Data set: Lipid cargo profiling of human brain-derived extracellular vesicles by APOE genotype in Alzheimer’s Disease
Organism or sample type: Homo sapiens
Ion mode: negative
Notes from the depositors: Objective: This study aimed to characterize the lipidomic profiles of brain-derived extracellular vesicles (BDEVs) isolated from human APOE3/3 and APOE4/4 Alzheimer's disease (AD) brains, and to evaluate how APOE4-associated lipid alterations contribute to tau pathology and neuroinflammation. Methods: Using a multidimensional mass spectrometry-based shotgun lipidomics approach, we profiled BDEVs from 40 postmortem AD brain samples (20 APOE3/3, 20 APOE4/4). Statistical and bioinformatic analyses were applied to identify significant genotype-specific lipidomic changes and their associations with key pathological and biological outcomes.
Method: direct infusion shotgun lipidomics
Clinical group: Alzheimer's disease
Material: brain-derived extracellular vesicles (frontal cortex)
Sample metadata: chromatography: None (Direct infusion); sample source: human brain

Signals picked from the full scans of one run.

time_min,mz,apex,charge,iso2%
0.03,788.546,1.0e7,1,11
0.03,834.530,3.1e6,-,-
0.03,786.530,2.5e6,-,-
0.03,810.529,6.1e5,-,-
0.03,611.097,5.9e5,-,-
0.03,857.542,3.8e5,-,-
0.03,815.565,3.8e5,-,-
0.03,673.482,3.7e5,1,-
0.03,700.529,3.6e5,1,-
0.03,827.561,2.9e5,1,-
0.03,671.456,2.8e5,1,-
0.03,902.607,2.4e5,-,-
0.03,680.511,2.2e5,-,-
0.03,910.555,2.0e5,-,-
0.03,776.560,1.9e5,-,-
0.04,816.578,7.7e5,1,-
0.04,830.523,4.4e5,1,-
0.04,806.548,3.3e5,-,-
0.04,840.578,3.0e5,1,-
0.05,866.593,2.1e5,-,-
0.07,742.540,4.3e5,-,-
0.07,807.554,2.2e5,-,-
0.09,838.561,8.6e5,1,-
0.09,629.492,7.1e5,-,-
0.09,883.536,4.2e5,-,-
0.09,824.576,3.8e5,-,-
0.09,768.568,3.5e5,-,-
0.09,740.501,3.1e5,-,-
0.09,778.578,2.3e5,-,-
0.09,728.562,1.9e5,-,-
0.10,765.569,2.5e6,-,-
0.10,770.530,1.0e6,1,-
0.10,814.562,7.4e5,-,-
0.10,726.545,6.1e5,1,-
0.10,793.601,6.0e5,-,-
0.10,750.546,3.5e5,-,-
0.10,865.656,3.1e5,1,-
0.10,751.549,2.8e5,-,-
0.10,835.628,2.8e5,-,-
0.10,780.534,2.2e5,1,-
0.10,818.551,1.9e5,-,-
0.10,764.524,1.9e5,-,-
0.13,811.532,3.0e5,-,-
0.14,798.552,2.3e5,-,-
0.16,794.548,7.9e6,-,-
0.16,766.517,8.1e5,1,-
0.16,823.583,6.1e5,-,-
0.16,766.540,4.6e5,1,-
0.16,684.588,3.8e5,-,-
0.16,850.637,2.9e5,-,-
0.16,846.659,2.6e5,-,-
0.16,743.544,2.4e5,-,-
0.16,913.583,2.3e5,-,-
0.16,844.564,2.1e5,1,-
0.17,768.533,3.3e6,1,-
0.17,835.534,3.0e6,-,-
0.17,671.268,7.1e5,-,-
0.17,820.564,6.8e5,1,-
0.17,792.533,6.8e5,-,-
0.17,737.538,5.9e5,-,-
0.17,888.670,5.0e5,1,-
0.17,716.525,3.8e5,-,-
0.17,802.561,3.8e5,1,-
0.17,758.535,3.4e5,-,-
0.17,905.658,2.4e5,-,-
0.17,808.528,2.2e5,-,-
0.17,877.675,2.1e5,-,-
0.17,848.654,1.8e5,-,-
0.17,787.534,1.2e6,-,-
0.17,773.535,7.0e5,1,-
0.17,760.514,5.4e5,-,-
0.17,812.546,4.7e5,1,-
0.17,941.807,2.5e5,-,-
0.18,747.499,2.5e5,-,-
0.19,628.545,1.3e6,1,33
0.19,847.647,9.5e5,-,-
0.19,744.557,3.4e5,1,-
0.19,696.607,2.0e5,-,-
0.20,767.566,7.2e5,-,-
0.20,762.567,3.1e5,-,-
0.20,794.602,2.9e5,1,-
0.20,852.506,2.8e5,1,42
0.20,816.533,2.6e5,1,44
0.20,875.659,2.4e5,-,-
0.20,685.592,2.0e5,-,-
0.20,874.609,1.9e5,-,-
0.21,600.513,4.9e6,1,31
0.21,795.552,4.1e6,-,-
0.21,844.645,1.5e6,1,26
0.21,822.580,1.3e6,-,-
0.21,797.549,1.2e6,-,-
0.21,598.498,1.2e6,-,-
0.21,766.573,1.1e6,-,-
0.21,834.624,4.9e5,-,-
0.21,858.660,4.6e5,1,-
0.21,679.508,4.4e5,-,-
0.21,775.550,4.1e5,-,-
0.21,793.536,4.0e5,-,-
0.21,876.671,3.2e5,-,-
0.21,738.541,3.1e5,-,-
